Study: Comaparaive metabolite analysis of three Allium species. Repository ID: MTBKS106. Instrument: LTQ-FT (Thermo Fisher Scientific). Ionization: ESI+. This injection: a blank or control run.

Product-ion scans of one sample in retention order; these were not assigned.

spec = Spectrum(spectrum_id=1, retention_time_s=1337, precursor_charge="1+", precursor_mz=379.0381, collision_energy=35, Mz=[310.0942,311.0508], relInt=[39,100])

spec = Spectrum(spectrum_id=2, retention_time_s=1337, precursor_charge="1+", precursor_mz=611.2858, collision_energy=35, Mz=[195.1586,366.1962,397.2006,398.2269,399.3016,437.1691,448.1826,449.2132,450.2059,578.2859], relInt=[14,12,42,100,23,14,45,95,25,31])

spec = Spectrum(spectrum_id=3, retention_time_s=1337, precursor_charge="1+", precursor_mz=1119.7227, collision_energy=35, Mz=[667.4260,1000.3893,1089.5095], relInt=[42,37,100])

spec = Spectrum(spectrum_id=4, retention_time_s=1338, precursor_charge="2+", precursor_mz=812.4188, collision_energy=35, Mz=[667.0172,680.2390,681.0226,723.5973,736.8104,737.4380,738.0811,789.0605,1165.5547,1166.5667], relInt=[15,24,62,18,50,100,39,30,14,18])

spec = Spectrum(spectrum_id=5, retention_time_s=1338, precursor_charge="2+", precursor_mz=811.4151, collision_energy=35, Mz=[666.0694,679.8361,680.5314,722.7238,736.6058,737.5410,787.8373,1065.4916,1164.5728,1165.5728], relInt=[14,27,29,12,100,14,8,7,17,11])

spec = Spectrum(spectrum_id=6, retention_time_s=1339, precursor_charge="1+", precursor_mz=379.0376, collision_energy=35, Mz=[309.9849,310.9944], relInt=[31,100])

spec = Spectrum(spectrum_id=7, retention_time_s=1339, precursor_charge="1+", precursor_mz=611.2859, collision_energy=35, Mz=[195.1068,366.2827,397.2710,398.2581,399.2922,437.2309,448.2058,449.1954,450.1846,578.2993], relInt=[13,11,44,96,21,13,39,100,23,31])

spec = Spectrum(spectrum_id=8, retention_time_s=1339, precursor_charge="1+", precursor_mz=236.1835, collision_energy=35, Mz=[86.0863,87.0858,151.0101,166.0981,221.1217], relInt=[50,29,9,100,3])

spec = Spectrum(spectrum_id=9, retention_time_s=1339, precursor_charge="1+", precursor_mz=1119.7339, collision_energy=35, Mz=[1064.8079,1091.7543,1104.4531], relInt=[100,71,36])

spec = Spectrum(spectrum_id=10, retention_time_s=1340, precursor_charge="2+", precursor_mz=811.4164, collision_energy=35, Mz=[666.0956,679.8472,680.5219,722.6564,736.6270,737.5335,787.8635,788.5655,1164.5630,1165.5730], relInt=[11,29,30,13,100,15,12,12,15,9])

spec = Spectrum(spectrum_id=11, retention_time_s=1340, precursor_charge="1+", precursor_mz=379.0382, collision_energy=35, Mz=[310.0313,311.0271], relInt=[33,100])

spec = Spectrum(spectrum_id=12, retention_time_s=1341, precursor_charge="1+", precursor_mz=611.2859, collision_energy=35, Mz=[195.0638,366.2391,397.1774,398.2584,399.2518,437.2112,448.2034,449.2430,450.3665,578.2597], relInt=[14,10,39,96,14,14,43,100,20,33])

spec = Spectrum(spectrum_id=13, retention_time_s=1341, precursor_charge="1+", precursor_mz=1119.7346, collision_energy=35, Mz=[1060.6138,1062.3535,1093.4039], relInt=[100,90,46])

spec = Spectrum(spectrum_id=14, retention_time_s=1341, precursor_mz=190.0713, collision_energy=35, Mz=[143.9621,145.0359,148.9954,161.9189,162.9208,164.0457,169.1652,171.9534,174.9647,177.8604], relInt=[7,27,7,17,8,8,46,29,100,13])

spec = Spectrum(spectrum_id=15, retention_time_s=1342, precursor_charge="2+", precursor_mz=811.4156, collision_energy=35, Mz=[666.0784,680.0657,681.0565,723.1538,736.5810,737.5208,788.1888,1065.5513,1164.5166,1165.4949], relInt=[13,46,10,10,100,20,18,8,17,12])

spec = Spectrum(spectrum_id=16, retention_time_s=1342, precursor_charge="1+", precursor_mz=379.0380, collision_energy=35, Mz=[309.9862,310.9996], relInt=[31,100])

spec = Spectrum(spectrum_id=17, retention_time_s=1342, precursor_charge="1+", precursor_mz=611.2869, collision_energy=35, Mz=[195.0464,366.2288,397.2635,398.2711,399.2634,437.1362,448.2073,449.2534,450.2512,578.2720], relInt=[11,12,43,96,18,10,40,100,18,32])

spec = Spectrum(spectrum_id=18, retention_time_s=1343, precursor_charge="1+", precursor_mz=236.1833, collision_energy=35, Mz=[86.0857,151.1279,166.1037,221.0650], relInt=[55,10,100,3])

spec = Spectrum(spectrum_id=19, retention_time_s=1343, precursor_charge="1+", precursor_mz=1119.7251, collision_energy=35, Mz=[667.1619,853.4319,1003.4299,1031.3799,1064.9170,1093.2797,1101.3484], relInt=[44,100,81,44,94,41,39])

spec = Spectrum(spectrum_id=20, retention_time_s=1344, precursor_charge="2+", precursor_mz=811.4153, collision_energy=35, Mz=[666.0563,680.1210,680.9509,722.6685,736.5887,737.5023,788.0745,1065.4734,1164.5411,1165.5392], relInt=[9,49,9,13,100,21,17,8,17,12])

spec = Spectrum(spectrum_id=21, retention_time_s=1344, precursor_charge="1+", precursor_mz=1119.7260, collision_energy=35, Mz=[609.6818,1031.4749,1092.1311,1099.3782], relInt=[55,51,100,22])

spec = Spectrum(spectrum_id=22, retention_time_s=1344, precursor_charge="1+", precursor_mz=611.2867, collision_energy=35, Mz=[195.0780,366.2253,397.2573,398.2625,399.3436,437.2009,448.2653,449.2333,450.2297,578.3359], relInt=[15,12,43,100,16,14,48,100,18,31])

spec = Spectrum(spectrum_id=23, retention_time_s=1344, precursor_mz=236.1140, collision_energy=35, Mz=[86.0869,151.0570,166.0830,221.2170], relInt=[100,5,63,2])

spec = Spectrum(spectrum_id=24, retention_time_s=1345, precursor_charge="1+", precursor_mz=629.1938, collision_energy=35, Mz=[223.0141,355.1644,356.1081,371.0301,371.9763,445.9121,548.9254,573.4710,582.7722,614.0926], relInt=[34,33,40,100,42,34,97,48,49,43])

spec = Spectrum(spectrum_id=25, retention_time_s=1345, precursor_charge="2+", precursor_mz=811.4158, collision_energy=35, Mz=[666.0941,680.1079,681.0197,722.6992,736.6137,737.5325,788.1374,1065.4496,1164.5371,1165.5437], relInt=[10,45,10,12,100,13,17,8,15,9])

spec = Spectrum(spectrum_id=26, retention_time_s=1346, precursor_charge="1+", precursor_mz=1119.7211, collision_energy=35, Mz=[1041.5134,1073.7151], relInt=[95,100])

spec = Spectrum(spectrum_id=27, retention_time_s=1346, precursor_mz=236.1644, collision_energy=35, Mz=[86.1197,87.1029,151.0803,166.0966,221.0737], relInt=[56,27,10,100,3])

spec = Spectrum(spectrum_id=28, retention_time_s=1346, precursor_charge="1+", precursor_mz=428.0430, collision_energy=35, Mz=[185.1394,368.9601,382.2191,386.1897,397.2305,409.1852,410.0965,411.2148,412.1100,413.1546], relInt=[8,8,9,9,8,15,10,19,100,57])

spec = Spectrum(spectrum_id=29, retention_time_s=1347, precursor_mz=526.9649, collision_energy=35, Mz=[414.4415,466.9944,467.8105,471.2029,480.7200,485.9940,508.1685,509.1124,509.9754,512.1509], relInt=[69,38,33,30,100,81,73,71,73,45])

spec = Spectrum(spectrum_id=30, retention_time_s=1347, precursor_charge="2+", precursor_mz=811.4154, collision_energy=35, Mz=[666.1298,680.1057,681.0684,722.6844,736.6000,737.4781,788.5015,793.1955,1164.5730,1165.5708], relInt=[13,53,14,13,100,20,15,8,15,9])

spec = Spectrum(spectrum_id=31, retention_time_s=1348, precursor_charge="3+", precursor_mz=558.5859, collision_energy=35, Mz=[456.6650,462.3631,465.7888,471.1512,471.7740,503.4201,509.3591,543.8685,546.4439,547.1210], relInt=[11,93,15,13,100,27,9,13,14,18])

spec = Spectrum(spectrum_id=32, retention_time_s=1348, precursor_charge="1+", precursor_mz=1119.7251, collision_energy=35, Mz=[649.5336,665.3751,780.5376,837.4805,1062.7738], relInt=[81,18,66,100,10])

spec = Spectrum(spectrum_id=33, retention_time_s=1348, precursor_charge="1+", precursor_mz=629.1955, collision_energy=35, Mz=[355.0836,356.0147,370.8986,372.0139,445.3977,543.3559,549.0033,573.6769,593.5883,613.9083], relInt=[55,60,100,75,49,59,52,77,97,61])

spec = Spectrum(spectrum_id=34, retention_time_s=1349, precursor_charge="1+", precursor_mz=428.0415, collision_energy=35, Mz=[278.0648,279.1587,368.8125,384.1547,386.1622,396.1182,397.0480,410.8618,411.9762,413.0959], relInt=[7,4,5,5,6,7,5,19,100,47])

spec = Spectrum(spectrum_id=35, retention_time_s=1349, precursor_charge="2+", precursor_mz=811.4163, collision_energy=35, Mz=[666.5329,680.0790,681.0942,722.6786,736.6003,737.4752,787.8923,788.5704,1164.5374,1165.5741], relInt=[7,49,8,12,100,19,12,11,17,11])

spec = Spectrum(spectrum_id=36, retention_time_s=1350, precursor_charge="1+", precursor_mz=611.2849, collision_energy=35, Mz=[195.1575,366.2054,397.3238,398.2964,399.2797,437.1598,448.2325,449.2151,450.3328,578.2748], relInt=[14,13,49,97,21,17,42,100,25,32])

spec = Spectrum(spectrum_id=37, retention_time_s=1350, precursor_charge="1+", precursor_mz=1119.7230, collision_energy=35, Mz=[885.0427,896.4329,989.5336,1032.1732], relInt=[80,29,100,69])

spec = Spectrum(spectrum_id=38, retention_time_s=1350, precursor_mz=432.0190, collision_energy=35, Mz=[288.2899,344.1114,386.3917,399.0055,400.0622,413.0962,414.2304,415.0712,416.0368,422.5158], relInt=[3,3,5,54,56,52,61,100,69,3])

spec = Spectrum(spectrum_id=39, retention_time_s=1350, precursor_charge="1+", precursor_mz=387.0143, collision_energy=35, Mz=[350.0580,351.0280,353.0504,354.0786,355.0000,355.9256,367.8067,368.8625,370.8981,371.9275], relInt=[58,67,62,72,37,42,53,51,100,99])

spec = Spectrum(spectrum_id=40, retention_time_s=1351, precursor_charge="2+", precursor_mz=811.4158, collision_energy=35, Mz=[666.0527,679.8345,680.5461,722.6209,736.5992,737.5417,787.8400,788.5921,1164.5793,1165.5510], relInt=[11,28,25,12,100,12,8,14,16,10])

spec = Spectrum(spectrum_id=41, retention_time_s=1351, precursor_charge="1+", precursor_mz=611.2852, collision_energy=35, Mz=[195.0382,366.1808,397.2383,398.2568,399.2554,437.2109,448.1730,449.2100,450.1970,578.2327], relInt=[16,12,43,97,19,13,45,100,20,33])

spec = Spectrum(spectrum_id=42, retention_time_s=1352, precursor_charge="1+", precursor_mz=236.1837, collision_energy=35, Mz=[86.1014,151.1322,166.1233,221.2417], relInt=[53,7,100,3])

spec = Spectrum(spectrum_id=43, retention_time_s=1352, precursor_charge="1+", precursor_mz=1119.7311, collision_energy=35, Mz=[486.5611,1073.7623,1086.9542], relInt=[61,21,100])

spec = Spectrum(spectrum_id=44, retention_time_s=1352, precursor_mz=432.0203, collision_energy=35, Mz=[385.3232,388.0450,396.2394,397.9124,399.0245,400.1465,413.1003,414.1943,415.0183,416.0981], relInt=[4,2,4,2,52,34,39,31,100,53])

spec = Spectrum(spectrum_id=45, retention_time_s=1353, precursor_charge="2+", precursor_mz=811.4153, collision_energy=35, Mz=[666.1024,680.0854,680.9283,722.6913,736.6220,737.5760,787.9315,788.6451,1164.5474,1165.4918], relInt=[12,49,10,12,100,17,11,10,17,11])

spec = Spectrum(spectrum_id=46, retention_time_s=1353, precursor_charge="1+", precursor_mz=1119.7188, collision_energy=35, Mz=[973.2456,1101.7124,1102.4712,1115.7349], relInt=[57,42,67,100])

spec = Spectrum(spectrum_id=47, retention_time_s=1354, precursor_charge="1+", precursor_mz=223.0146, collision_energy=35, Mz=[152.0402,207.0309,209.0828], relInt=[3,100,8])

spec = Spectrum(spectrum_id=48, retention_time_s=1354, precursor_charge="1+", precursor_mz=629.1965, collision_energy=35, Mz=[223.0946,224.1971,354.9998,356.1398,370.9572,371.9539,548.7144,573.3436,587.7967,593.8073], relInt=[39,37,49,73,69,100,95,56,41,71])

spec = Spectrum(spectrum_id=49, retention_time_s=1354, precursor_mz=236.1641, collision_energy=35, Mz=[86.0592,87.0793,151.1503,166.0953,221.0799], relInt=[51,26,10,100,4])

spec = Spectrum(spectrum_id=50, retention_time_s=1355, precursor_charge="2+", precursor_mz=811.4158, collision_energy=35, Mz=[666.5187,680.1086,722.5767,736.3779,737.0351,788.1194,801.7486,1065.4580,1164.5323,1165.5697], relInt=[13,78,18,100,78,27,14,13,26,17])

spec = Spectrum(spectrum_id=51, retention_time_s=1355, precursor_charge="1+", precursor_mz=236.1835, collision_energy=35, Mz=[86.0890,87.1005,151.1297,166.1123,221.1735], relInt=[48,27,10,100,3])

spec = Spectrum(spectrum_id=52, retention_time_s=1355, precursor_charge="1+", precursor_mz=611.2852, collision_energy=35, Mz=[195.0702,366.2594,397.2375,398.2412,399.1726,437.1552,448.2027,449.2170,450.2702,578.2723], relInt=[14,14,44,100,17,15,43,98,24,33])

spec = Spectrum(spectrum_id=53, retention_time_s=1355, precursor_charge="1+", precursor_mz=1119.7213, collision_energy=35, Mz=[568.3202,1055.9170,1102.1650,1104.4729], relInt=[52,100,39,39])

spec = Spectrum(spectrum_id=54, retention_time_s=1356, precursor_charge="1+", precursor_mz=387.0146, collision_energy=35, Mz=[350.0125,350.9697,353.0005,354.0282,355.0142,355.9592,367.9100,368.8475,370.9967,371.9152], relInt=[28,67,25,75,21,44,26,55,44,100])

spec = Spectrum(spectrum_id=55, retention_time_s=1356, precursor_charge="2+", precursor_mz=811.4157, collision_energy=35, Mz=[666.1188,679.8620,680.6426,722.7808,736.3453,737.1080,788.1712,793.5483,1164.6508,1165.5990], relInt=[24,59,59,24,99,100,38,15,34,15])

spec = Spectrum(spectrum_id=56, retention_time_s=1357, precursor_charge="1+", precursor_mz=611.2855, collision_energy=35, Mz=[195.0747,366.2427,397.2489,398.2348,399.2565,437.1667,448.2064,449.2452,450.2031,578.2122], relInt=[13,11,41,98,22,13,42,100,24,31])

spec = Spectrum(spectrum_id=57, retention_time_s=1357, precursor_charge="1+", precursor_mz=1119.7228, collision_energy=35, Mz=[486.5786,564.1493,748.8352,1100.8014,1114.2115], relInt=[31,85,33,100,36])

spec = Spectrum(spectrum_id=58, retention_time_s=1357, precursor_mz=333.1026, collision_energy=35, Mz=[249.8889,286.9625,303.8611,304.9955,306.0388,308.0944,315.0394,317.9432,324.7444,325.8005], relInt=[21,100,45,38,40,43,45,61,52,50])

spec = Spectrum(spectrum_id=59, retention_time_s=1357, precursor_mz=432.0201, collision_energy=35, Mz=[385.4640,396.1029,399.0135,400.0768,413.0610,414.1577,415.0634,416.1236,417.2037,422.7314], relInt=[4,4,56,79,35,67,100,99,10,10])

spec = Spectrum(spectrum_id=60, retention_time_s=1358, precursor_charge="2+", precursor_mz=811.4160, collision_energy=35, Mz=[666.1166,680.1035,680.9734,722.6174,736.3792,737.0674,788.0994,793.6219,1164.5955,1165.6106], relInt=[20,78,18,18,91,100,28,12,27,17])

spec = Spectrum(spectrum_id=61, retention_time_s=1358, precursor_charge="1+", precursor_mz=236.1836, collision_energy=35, Mz=[86.1184,151.1529,166.1505,221.1118], relInt=[59,8,100,4])

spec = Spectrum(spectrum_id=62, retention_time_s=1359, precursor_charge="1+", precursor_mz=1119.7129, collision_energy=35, Mz=[730.2357,821.3947,852.7899,944.4294,1031.4686,1043.9189,1069.1340,1082.9932,1091.6969,1101.7073], relInt=[18,8,18,21,8,100,6,52,8,23])

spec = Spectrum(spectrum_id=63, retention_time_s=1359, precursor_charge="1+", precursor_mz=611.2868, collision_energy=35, Mz=[195.0942,366.3004,397.2158,398.2145,399.2349,437.1653,448.2547,449.2081,450.2664,578.2409], relInt=[17,12,45,97,19,14,53,100,18,31])

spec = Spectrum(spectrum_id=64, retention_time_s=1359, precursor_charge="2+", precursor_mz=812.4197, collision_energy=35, Mz=[666.7472,680.2505,681.0621,723.4093,737.1788,737.9938,789.0349,794.1990,1165.5928,1166.6019], relInt=[9,19,41,17,100,27,23,10,9,15])

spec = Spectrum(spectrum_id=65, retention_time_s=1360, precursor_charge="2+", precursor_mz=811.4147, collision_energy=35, Mz=[666.5920,680.0784,680.9752,723.0840,736.5842,737.5086,788.0956,793.2354,1164.5603,1165.5671], relInt=[7,42,7,8,100,17,15,8,13,10])

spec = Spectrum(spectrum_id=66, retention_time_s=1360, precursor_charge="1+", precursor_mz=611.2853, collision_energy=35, Mz=[195.0738,366.2460,397.2744,398.3007,399.3480,437.1652,448.1805,449.2472,450.3236,578.2410], relInt=[12,11,41,100,16,12,41,93,19,33])

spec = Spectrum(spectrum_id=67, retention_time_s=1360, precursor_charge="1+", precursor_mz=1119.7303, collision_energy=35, Mz=[495.8434,789.8308,835.8566,955.4084,1013.1141,1092.2468], relInt=[100,13,33,47,22,12])

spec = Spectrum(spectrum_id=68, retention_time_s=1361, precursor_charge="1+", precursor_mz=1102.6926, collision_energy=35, Mz=[339.3126,485.4485,486.3030,647.2285,648.3251,665.3608,666.3986,989.5334,1044.5973,1084.4659], relInt=[12,14,13,13,38,75,100,10,37,38])

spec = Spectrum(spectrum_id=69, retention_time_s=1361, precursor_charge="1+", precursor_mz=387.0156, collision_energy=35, Mz=[339.0160,350.1487,351.0207,353.0139,354.0049,355.9312,368.0781,368.8743,370.9221,371.9492], relInt=[15,20,67,18,77,42,22,53,37,100])

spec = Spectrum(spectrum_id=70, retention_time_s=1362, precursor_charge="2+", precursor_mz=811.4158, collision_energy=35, Mz=[666.1293,680.0975,680.9957,722.6612,736.3563,736.9855,788.1027,1164.5610,1165.5396,1221.5391], relInt=[20,85,19,27,97,100,32,26,23,14])

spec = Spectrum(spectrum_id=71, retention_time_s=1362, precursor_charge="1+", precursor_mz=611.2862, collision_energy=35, Mz=[195.0663,366.1965,397.2390,398.2269,399.1812,437.1846,448.2045,449.2092,450.3146,578.2648], relInt=[13,12,44,100,17,12,41,98,19,27])

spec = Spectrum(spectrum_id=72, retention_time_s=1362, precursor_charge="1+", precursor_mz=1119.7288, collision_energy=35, Mz=[938.0868,1028.6644,1042.6194,1073.5682,1077.6479,1096.0112], relInt=[100,59,27,29,50,48])

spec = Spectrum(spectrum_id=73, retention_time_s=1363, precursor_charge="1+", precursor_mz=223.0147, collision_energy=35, Mz=[152.0685,207.0974,209.1150], relInt=[3,100,8])

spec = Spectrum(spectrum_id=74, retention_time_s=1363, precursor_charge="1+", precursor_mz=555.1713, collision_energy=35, Mz=[371.0540,371.9933,467.2596,508.9179,511.9702,536.2885,537.4708,538.3339,539.6557,549.4437], relInt=[28,76,37,53,35,44,56,46,100,39])

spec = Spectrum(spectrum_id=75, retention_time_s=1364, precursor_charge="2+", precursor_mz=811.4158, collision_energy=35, Mz=[680.0814,680.9196,722.6116,736.5660,737.5134,787.8520,788.7476,1065.4500,1164.5670,1165.5540], relInt=[50,7,13,100,23,12,9,8,19,9])

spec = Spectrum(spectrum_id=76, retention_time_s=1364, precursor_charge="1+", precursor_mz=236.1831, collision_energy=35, Mz=[86.1078,151.0796,166.0639,221.2150], relInt=[54,9,100,3])

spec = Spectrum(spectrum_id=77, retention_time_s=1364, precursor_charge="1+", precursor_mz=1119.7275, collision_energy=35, Mz=[405.3923,536.2690,1040.6329,1053.4875], relInt=[13,69,36,100])

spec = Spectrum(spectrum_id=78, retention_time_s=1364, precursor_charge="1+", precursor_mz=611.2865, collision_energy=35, Mz=[195.0334,366.2435,397.1978,398.2324,399.2874,437.1284,448.2173,449.2099,450.3240,578.2215], relInt=[13,15,50,100,19,13,49,98,19,32])

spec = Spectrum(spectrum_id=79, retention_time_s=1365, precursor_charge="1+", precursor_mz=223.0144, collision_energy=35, Mz=[152.1305,207.0419,208.9652], relInt=[2,100,8])

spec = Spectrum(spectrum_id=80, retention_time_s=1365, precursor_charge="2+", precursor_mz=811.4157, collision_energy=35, Mz=[666.1848,679.8266,680.5606,722.6389,736.5678,737.4997,788.0821,793.6159,1164.5271,1165.5315], relInt=[14,27,27,13,100,20,20,9,14,10])

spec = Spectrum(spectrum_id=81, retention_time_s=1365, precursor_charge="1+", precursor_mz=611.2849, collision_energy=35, Mz=[195.0854,366.2471,397.2209,398.2772,399.3137,437.1475,448.1841,449.1974,450.1921,578.2009], relInt=[11,11,40,100,14,13,37,94,19,29])

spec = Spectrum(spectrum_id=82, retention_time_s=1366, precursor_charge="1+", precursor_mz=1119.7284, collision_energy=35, Mz=[612.2399,854.0388,973.5463,1086.4850,1090.8842,1092.3884], relInt=[22,11,24,100,52,13])

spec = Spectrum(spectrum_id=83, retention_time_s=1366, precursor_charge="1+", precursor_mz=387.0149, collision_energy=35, Mz=[350.0052,351.0329,353.0775,354.0522,354.9867,355.9044,367.8756,368.8328,371.1499,371.9893], relInt=[54,77,64,85,38,52,48,59,84,100])

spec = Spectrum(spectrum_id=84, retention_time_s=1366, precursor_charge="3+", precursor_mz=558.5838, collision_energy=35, Mz=[456.2630,462.4044,465.4658,466.1387,471.6931,503.3783,509.8718,543.9277,546.9193,706.9996], relInt=[10,87,8,5,100,21,5,14,23,6])

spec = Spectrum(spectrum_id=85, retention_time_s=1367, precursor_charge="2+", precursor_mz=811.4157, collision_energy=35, Mz=[680.0830,680.9990,722.6130,736.3670,737.1168,788.1274,793.6564,1065.4983,1164.6060,1165.5964], relInt=[85,15,21,100,92,34,15,14,29,14])

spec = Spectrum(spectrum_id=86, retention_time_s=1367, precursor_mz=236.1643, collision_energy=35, Mz=[86.1413,87.1300,151.0566,166.1142,221.1823], relInt=[56,30,10,100,3])

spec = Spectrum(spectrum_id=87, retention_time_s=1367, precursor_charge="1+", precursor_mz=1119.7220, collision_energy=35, Mz=[973.4020,988.8483,1039.9086,1092.3123,1104.8921], relInt=[40,41,100,40,42])

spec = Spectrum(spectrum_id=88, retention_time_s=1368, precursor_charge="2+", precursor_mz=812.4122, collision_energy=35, Mz=[666.5847,680.6957,681.5706,723.1934,736.7080,737.5241,788.8083,789.5201,1165.4983,1166.5281], relInt=[12,52,13,11,27,100,16,10,11,15])

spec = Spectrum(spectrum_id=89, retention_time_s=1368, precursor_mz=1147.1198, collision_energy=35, Mz=[589.3000,665.4155,915.9084,1014.2192,1091.6630,1101.4739,1102.4895], relInt=[4,5,22,25,80,100,14])

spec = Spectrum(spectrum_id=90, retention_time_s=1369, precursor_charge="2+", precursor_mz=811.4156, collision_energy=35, Mz=[666.0230,680.1409,722.6354,736.2870,737.0020,788.1523,793.6693,801.7709,1164.5510,1165.5175], relInt=[19,71,17,78,100,26,14,11,23,15])

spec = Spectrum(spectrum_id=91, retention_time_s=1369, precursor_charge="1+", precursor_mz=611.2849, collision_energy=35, Mz=[195.1074,366.2130,369.2740,397.2637,398.2702,399.2626,448.2188,449.2431,450.2982,578.2297], relInt=[13,13,11,46,100,23,54,95,28,32])

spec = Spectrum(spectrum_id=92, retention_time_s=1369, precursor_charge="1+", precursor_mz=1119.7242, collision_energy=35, Mz=[1036.0902,1047.9860], relInt=[67,100])

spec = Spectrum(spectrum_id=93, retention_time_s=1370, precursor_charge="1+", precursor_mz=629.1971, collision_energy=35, Mz=[223.1395,371.0203,372.0002,543.0333,548.7693,573.4391,582.7482,610.5572,611.6083,613.8373], relInt=[48,100,67,38,91,36,55,71,36,35])

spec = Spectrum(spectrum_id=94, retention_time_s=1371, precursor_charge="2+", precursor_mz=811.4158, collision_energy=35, Mz=[665.8747,680.0885,681.0068,722.5978,736.3619,737.1002,788.1262,1065.5305,1164.5828,1165.5544], relInt=[16,84,14,23,100,99,30,12,30,20])

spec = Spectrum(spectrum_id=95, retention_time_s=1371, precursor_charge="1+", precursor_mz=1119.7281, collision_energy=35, Mz=[485.4073,667.1548,837.4362,1042.5867], relInt=[65,27,56,100])

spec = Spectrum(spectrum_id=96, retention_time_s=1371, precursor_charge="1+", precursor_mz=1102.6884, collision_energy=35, Mz=[485.3444,486.2473,608.4600,647.3134,648.3418,665.3059,666.3382,893.3252,1044.4828,1084.5979], relInt=[23,26,17,28,47,84,100,15,31,51])

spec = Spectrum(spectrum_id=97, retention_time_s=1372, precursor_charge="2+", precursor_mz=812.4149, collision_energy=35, Mz=[667.0541,680.2247,681.0203,723.6035,736.6884,737.5225,789.0263,794.1442,802.6498,1166.5706], relInt=[9,18,37,10,24,100,22,10,8,12])

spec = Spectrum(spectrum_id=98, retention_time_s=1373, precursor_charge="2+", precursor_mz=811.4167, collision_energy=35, Mz=[666.1319,679.8757,680.5447,722.6970,736.2933,737.0197,788.1289,1164.5681,1165.5144,1221.6019], relInt=[24,51,43,21,91,100,28,29,17,12])

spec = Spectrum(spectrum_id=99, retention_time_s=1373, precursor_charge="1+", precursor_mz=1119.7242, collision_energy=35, Mz=[940.8253,1039.0449,1049.7803,1055.6583], relInt=[100,92,92,79])

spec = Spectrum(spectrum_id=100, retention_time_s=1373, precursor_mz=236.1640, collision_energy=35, Mz=[86.0749,87.0869,151.0293,166.1083,221.1077], relInt=[52,27,9,100,3])
